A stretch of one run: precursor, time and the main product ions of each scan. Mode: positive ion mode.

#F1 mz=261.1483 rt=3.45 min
m/z 98.974:100 140.001:65 159.036:47 201.055:34 140.972:29 141.002:22 160.000:19 142.037:18 160.036:18 158.991:16 99.978:15 200.059:13 99.043:12 220.095:9 200.984:9 159.027:8 243.080:5 99.990:3 59.065:2.

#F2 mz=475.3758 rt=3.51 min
m/z 475.378:100 415.268:8 457.437:5 457.335:3 209.116:2 457.363:2 197.084:2 440.362:2 295.202:2 59.061:1 393.302:1 350.838:1 415.160:1 59.070:1 415.310:1 415.365:1 414.956:1 303.152:1 473.865:1 414.259:1 123.035:1.

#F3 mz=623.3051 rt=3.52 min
m/z 623.304:100 59.062:7 605.453:3 563.350:3 563.214:2 233.072:1 413.263:1 545.315:1 588.514:1 262.984:1 563.018:1 561.228:1 537.167:1 605.519:1.

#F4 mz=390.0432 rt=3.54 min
m/z 349.246:100 223.208:93 149.023:79 349.063:78 373.268:50 355.251:49 373.320:46 357.067:38 355.307:38 88.110:22 311.300:20 304.945:20 167.036:19 129.053:13 355.283:12 130.055:11 349.079:11 348.985:11 279.157:10 59.059:9 355.178:5 79.052:5 231.955:4 179.138:4 111.088:3.

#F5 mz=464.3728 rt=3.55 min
m/z 429.090:100 464.379:88 341.020:45 74.097:43 429.373:37 165.091:35 447.106:33 223.063:11 147.065:6 431.092:4 326.970:3 447.373:3 324.985:3 446.375:3 73.049:2 207.036:2 343.014:2 404.349:2 415.045:1 167.023:1 430.086:1 149.046:1 205.121:1 324.997:1 225.041:1.

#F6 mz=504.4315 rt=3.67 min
m/z 504.430:100 428.366:99 446.375:53 469.347:17 391.284:16 149.022:8 165.090:4 59.063:4 164.084:3 327.299:3 313.274:2 167.031:2 487.398:2 187.152:2 487.330:1 444.310:1 444.278:1 428.303:1 405.311:1 403.196:1 279.175:1.

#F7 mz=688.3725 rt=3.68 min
m/z 688.370:100 671.338:56 551.286:34 431.229:24 392.287:13 391.289:11 549.272:10 393.292:7 511.254:7 149.021:7 285.172:6 105.069:6 280.161:5 279.159:3 411.206:3 413.221:2 150.029:2 533.269:2 206.091:2 337.132:2 271.128:2 129.057:2 253.120:2 625.472:1 219.083:1 271.141:1 261.158:1 249.109:1.

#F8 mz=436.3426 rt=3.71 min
m/z 436.341:100 391.285:47 149.022:41 167.033:7 279.159:6 419.368:5 261.149:2 113.132:2 377.130:2 418.373:1 71.087:1 261.043:1 57.073:1 401.342:1 133.091:1.

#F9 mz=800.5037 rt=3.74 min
m/z 800.500:100 392.287:20 391.284:13 393.293:12 149.023:5 59.062:3 279.159:2 280.160:2 167.032:1 410.320:1 150.025:1 408.313:1 184.074:1 738.403:1 281.164:1 409.300:1 442.314:1 168.035:1 262.152:1 113.132:1 151.028:1.

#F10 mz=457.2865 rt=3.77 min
m/z 457.288:100 401.222:67 397.292:44 323.229:39 345.162:23 289.100:14 285.169:14 337.242:14 416.291:7 305.247:5 173.044:4 88.111:3 440.422:3 59.060:3 394.916:3 355.314:3 341.228:3 415.295:2 416.270:2 408.357:1 397.321:1 323.203:1 289.121:1 155.035:1 440.373:1 440.266:1 408.338:1.

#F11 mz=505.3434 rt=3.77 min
m/z 505.350:100 447.379:20 59.062:15 496.875:14 442.907:14 149.023:8 469.403:4 115.091:4 392.284:4 133.065:4 488.281:3 487.405:3 429.373:3 134.064:2 177.104:2 133.084:1 470.376:1 391.285:1 165.088:1 115.123:1.

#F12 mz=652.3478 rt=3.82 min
m/z 635.327:100 652.358:37 579.268:11 523.207:11 467.135:6 261.113:6 579.246:4 219.175:3 271.203:3 262.113:3 599.505:3 592.419:3 353.198:2 635.394:2 635.520:2 335.174:2 184.072:2 592.400:2 279.116:1 617.423:1 592.371:1 494.030:1 594.382:1 395.143:1 177.110:1 354.177:1 223.047:1 596.289:1.

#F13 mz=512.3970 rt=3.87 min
m/z 512.395:100 421.367:60 495.373:55 467.369:49 449.368:37 477.361:25 379.352:22 363.325:11 433.368:9 389.344:9 379.370:8 335.332:8 407.362:7 403.358:7 323.345:6 317.313:6 407.340:6 361.344:5 477.337:5 477.394:5 381.336:5 333.307:5 315.307:4 435.341:4 179.113:4 327.205:4 125.059:4 495.410:4.

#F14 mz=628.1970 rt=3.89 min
m/z 371.102:100 355.071:84 628.196:72 445.121:30 223.063:26 281.050:19 341.017:18 266.998:17 429.089:16 593.159:9 297.082:9 611.171:7 207.032:5 241.073:4 389.112:3 73.047:2 577.130:1 149.045:1 147.064:1.

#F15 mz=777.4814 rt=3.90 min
m/z 777.482:100 648.332:38 219.174:38 524.280:22 704.399:12 179.108:9 217.159:7 742.451:6 468.210:5 163.111:5 592.283:4 717.355:4 759.522:4 486.230:4 346.177:3 704.361:3 630.333:3 673.390:2 760.448:2 686.407:2 686.360:2 686.386:2 387.223:2 468.230:2 499.393:2 717.481:2 704.448:2 220.088:1.

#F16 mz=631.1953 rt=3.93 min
m/z 631.191:100 374.101:35 373.100:30 372.102:27 358.070:25 357.068:24 356.071:21 448.122:14 371.103:13 355.071:10 223.062:8 596.159:8 224.064:8 447.120:8 432.089:7 225.061:7 614.169:7 446.121:6 344.018:5 343.017:5 268.999:5 342.021:5 283.049:5 431.089:4 267.997:4 282.052:4 281.050:4 267.000:4.

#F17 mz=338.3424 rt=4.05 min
m/z 338.344:100 59.063:45 321.318:11 60.066:9 60.082:6 256.267:5 303.304:5 280.098:3 149.131:3 97.098:2 81.071:2 142.126:2 149.024:2 135.112:2 67.057:2 88.110:2 123.119:2 163.148:2 139.120:1 111.114:1 321.187:1 69.073:1 83.085:1 321.206:1 135.122:1 321.228:1 205.195:1 205.085:1.

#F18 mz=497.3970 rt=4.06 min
m/z 497.398:100 59.062:18 415.282:10 377.132:8 453.258:5 480.398:5 184.069:3 185.076:3 479.318:3 462.421:3 413.263:3 377.202:2 479.343:2 420.350:2 479.420:1 444.409:1 434.394:1 377.210:1 462.398:1 444.381:1 184.083:1 462.389:1 437.319:1 332.926:1 303.143:1 289.290:1 279.227:1 436.900:1.

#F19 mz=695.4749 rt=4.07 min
m/z 695.480:100 580.540:77 219.174:51 678.452:32 597.413:4 242.111:3 622.389:3 460.271:3 635.363:3 635.401:2 635.455:2 415.313:2 660.520:2 59.062:2 678.376:2 579.549:2 460.300:1 637.427:1 269.090:1 253.251:1 303.145:1 415.290:1 642.534:1 613.399:1 603.331:1 580.627:1 578.680:1.

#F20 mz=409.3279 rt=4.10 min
m/z 149.023:100 392.288:87 409.330:64 150.026:46 167.032:13 280.165:9 168.037:7 279.159:6 262.151:5 71.087:4 113.133:3 391.363:3 261.151:2 114.135:2 391.277:1 353.075:1 57.075:1 121.030:1 365.028:1.

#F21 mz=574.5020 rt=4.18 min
m/z 279.159:100 557.469:98 437.435:64 149.022:41 205.085:37 465.432:30 539.464:27 419.426:22 521.458:13 401.415:6 277.219:5 296.187:4 279.233:4 283.266:2 255.230:2 269.250:2 311.301:2 391.278:2 557.522:2 335.329:2 237.221:1 487.376:1 177.161:1 155.173:1 367.371:1 265.251:1 473.360:1 153.127:1.

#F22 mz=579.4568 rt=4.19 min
m/z 579.460:100 301.141:66 562.493:12 561.489:10 544.481:5 543.480:4 525.471:1 515.490:1 526.472:1.

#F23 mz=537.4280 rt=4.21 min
m/z 537.426:100 59.062:13 477.330:13 417.283:2 416.046:2 282.047:2 479.376:2 519.499:2 501.495:2 535.722:1 519.406:1 479.210:1 477.034:1 477.206:1 535.684:1 519.463:1 373.307:1 327.985:1 535.634:1 520.433:1 504.125:1 223.075:1.

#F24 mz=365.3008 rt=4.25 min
m/z 365.301:100 320.290:22 305.083:6 348.258:3 59.061:3 149.021:3 205.083:3.

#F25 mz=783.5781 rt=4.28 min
m/z 783.575:100 393.298:25 413.266:11 184.072:8 723.371:2 185.077:1 505.408:1 701.379:1 641.439:1 578.523:1 747.343:1 411.952:1 723.464:1 723.203:1.

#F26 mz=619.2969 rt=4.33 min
m/z 619.295:100 589.287:11 563.235:3 533.220:1 117.010:1 339.251:1 361.158:1 417.219:1 507.174:1.

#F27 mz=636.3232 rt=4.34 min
m/z 619.294:100 636.326:14 589.285:8 563.231:3.

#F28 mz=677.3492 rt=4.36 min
m/z 677.348:100 617.184:80 617.442:22 59.062:6 579.532:5 616.178:5 641.441:3 573.189:2 617.377:2 619.423:2 413.265:2 617.268:2 287.160:2 619.398:2 184.071:2 101.109:1 641.400:1 639.435:1 599.427:1 641.494:1 337.206:1 319.189:1 558.152:1 660.521:1 633.226:1 619.373:1 572.972:1 558.193:1.

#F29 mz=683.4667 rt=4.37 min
m/z 666.356:100 642.281:26 532.279:24 625.413:20 413.277:19 623.410:18 623.378:14 405.331:14 119.084:14 546.256:14 666.464:13 133.065:12 293.220:12 442.211:11 370.360:10 88.111:9 623.465:9 621.447:9 293.133:9 301.142:8 59.062:8 639.403:8 308.113:7 623.300:7 237.166:7 623.263:7 238.167:6 531.282:5.

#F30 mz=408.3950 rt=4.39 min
m/z 149.022:100 391.285:70 167.033:15 279.159:10 113.132:4 261.148:3 71.086:3 408.395:3 57.072:2 121.028:1 59.062:1.

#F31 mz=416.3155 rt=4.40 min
m/z 399.344:100 287.167:70 343.225:63 191.143:46 135.080:38 88.112:35 193.124:28 119.087:16 247.209:14 255.192:12 339.229:12 147.115:12 367.316:9 375.314:9 304.143:8 120.086:8 107.047:7 129.052:7 241.192:7 367.334:6 249.207:6 113.097:5 399.221:5 273.215:5 381.374:5 301.136:4 353.941:4 381.331:4.

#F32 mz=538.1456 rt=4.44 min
m/z 223.063:100 281.050:92 538.148:88 521.120:49 207.031:35 299.062:21 297.081:18 503.112:14 415.035:4 397.367:4 485.436:3 265.018:3 431.057:3 225.045:3 505.099:2 267.004:2 280.167:2 209.010:2 480.276:2 326.969:2 520.373:2 341.015:2 282.052:2 503.419:1 413.278:1 190.997:1 477.328:1 191.013:1.

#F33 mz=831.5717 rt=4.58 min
m/z 831.569:100 413.265:14 441.296:14 231.174:11 219.175:6 771.430:3 516.214:2 796.532:2 814.526:2 734.592:2 572.277:1 769.345:1 771.513:1 460.146:1 695.527:1 572.508:1 628.342:1 771.480:1 572.324:1 702.373:1 184.071:1 800.305:1 695.500:1 460.173:1 646.303:1 636.445:1 773.574:1 813.553:1.

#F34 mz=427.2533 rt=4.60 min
m/z 427.253:100 179.000:18 247.063:10 164.985:9 261.076:4 410.409:4 180.980:3 409.364:3 194.996:2 192.981:2 383.175:2 185.115:1 322.946:1 263.066:1 111.043:1 59.060:1 329.147:1 324.330:1 105.031:1 263.050:1 249.249:1 219.030:1 101.066:1 344.980:1 149.024:1 329.133:1.

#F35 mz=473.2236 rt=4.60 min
m/z 417.160:100 473.223:46 361.098:20 147.020:17 305.034:9 229.003:8 165.031:8 210.992:6 147.117:4 117.010:3 159.020:2 387.149:2 225.067:2 215.083:2 415.841:2 57.072:2 129.009:1 361.193:1 331.087:1 287.023:1 223.053:1.

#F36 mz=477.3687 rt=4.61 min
m/z 417.161:100 335.178:55 361.098:39 279.115:31 271.207:19 223.052:16 305.034:15 215.143:11 243.175:4 213.163:4 159.080:3 193.041:2 147.116:2 241.062:2 205.040:2 57.072:2 343.085:1 281.129:1 147.021:1 297.123:1 287.023:1 418.163:1.

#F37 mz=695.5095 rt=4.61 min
m/z 695.514:100 636.436:23 512.446:15 580.544:6 472.454:1 693.287:1 660.442:1.

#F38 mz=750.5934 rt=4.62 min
m/z 413.269:100 750.588:46 184.073:6 733.496:3 411.951:3 129.103:2 636.445:2 741.993:2 733.242:2 690.268:2 360.334:2 732.563:1 579.531:1 579.551:1 564.865:1.

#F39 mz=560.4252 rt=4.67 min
m/z 560.425:100 88.113:19 542.486:2 542.519:2 383.321:1 381.338:1 524.454:1 337.265:1 525.474:1.

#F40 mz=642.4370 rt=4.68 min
m/z 625.321:100 625.411:40 642.440:27 505.351:16 385.296:11 569.259:10 512.197:8 624.315:7 119.085:6 568.255:5 513.185:5 513.210:4 487.356:4 239.238:3 621.312:3 456.129:2 625.606:2 509.192:2 457.141:2 487.330:2 455.136:1 511.193:1 280.118:1 105.070:1 337.186:1 367.287:1.

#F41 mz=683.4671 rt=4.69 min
m/z 623.318:100 622.313:23 567.253:13 511.193:9 683.467:7 510.191:6 566.250:5 621.315:4 509.189:2 336.185:2 455.129:1 454.127:1 272.211:1 279.115:1 280.122:1 337.184:1.

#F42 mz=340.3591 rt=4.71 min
m/z 340.358:100 284.296:11 144.136:1 109.102:1 102.095:1 150.899:1 102.088:1.

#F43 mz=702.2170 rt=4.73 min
m/z 702.216:100 371.102:59 355.071:56 429.090:44 445.122:44 341.019:26 281.051:16 223.064:14 644.298:14 667.178:14 297.083:10 266.999:9 643.294:6 519.143:4 315.095:3 207.032:3 685.191:3 463.132:2 651.149:2 503.111:2 147.066:1 415.039:1 149.045:1 73.048:1 221.083:1 324.989:1 389.111:1 353.951:1.

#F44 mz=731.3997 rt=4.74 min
m/z 731.394:100 111.091:40 713.492:9 184.073:8 621.320:3 643.287:2 111.057:2 713.593:2 463.332:2 714.563:1 713.539:1 414.289:1.

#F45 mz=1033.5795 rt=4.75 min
m/z 1033.572:100 643.293:67 413.267:36.

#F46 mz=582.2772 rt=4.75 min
m/z 565.251:100 509.186:20 582.271:16 413.326:11 431.338:11 565.408:6 453.133:5 223.052:5 335.174:5 279.113:3 565.440:2 215.144:2 129.054:2 297.129:2 271.203:1 385.381:1 453.153:1.

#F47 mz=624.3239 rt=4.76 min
m/z 624.323:100 512.194:16 568.257:16 511.193:11 567.257:5 456.132:3 455.131:3 510.188:2 224.056:2 280.119:2 223.051:2 336.183:2 337.186:2 272.210:1 281.119:1 338.185:1 279.114:1 225.058:1 454.126:1 273.211:1 435.166:1 335.179:1 622.328:1 282.122:1 399.069:1 434.161:1 398.061:1 271.208:1.

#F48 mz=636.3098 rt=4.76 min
m/z 621.311:100 619.292:16 619.312:16 565.256:16 522.943:15 509.193:15 565.242:5 184.078:3.

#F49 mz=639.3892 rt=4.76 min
m/z 622.316:100 566.253:36 510.190:25 509.187:19 565.251:13 621.314:13 336.183:11 454.128:10 335.179:9 453.124:9 279.115:7 272.210:7 280.119:6 271.206:6 223.052:6 623.758:5 623.953:5 624.143:4 224.055:4 623.359:4 624.328:4 620.337:3 215.143:3 398.066:3 397.062:2 216.147:2 434.160:2 433.154:2.

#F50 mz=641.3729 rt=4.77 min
m/z 624.322:100 568.260:16 512.197:15 511.194:12 623.320:9 567.257:7 456.131:3 455.130:3 510.188:3 336.183:2 337.185:2 280.120:1 454.129:1 272.209:1 281.121:1 223.052:1 622.327:1 338.188:1 224.056:1.

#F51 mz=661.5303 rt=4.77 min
m/z 661.531:100 184.073:47 643.518:1 124.999:1 659.424:1.

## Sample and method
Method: positive mode QTOF
Run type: pooled QC
Dataset: Metabolomics Workbench ST000677 - GNPS - Nonalcoholic steatohepatitis (NASH) changes with S.Q. Leptin administrations
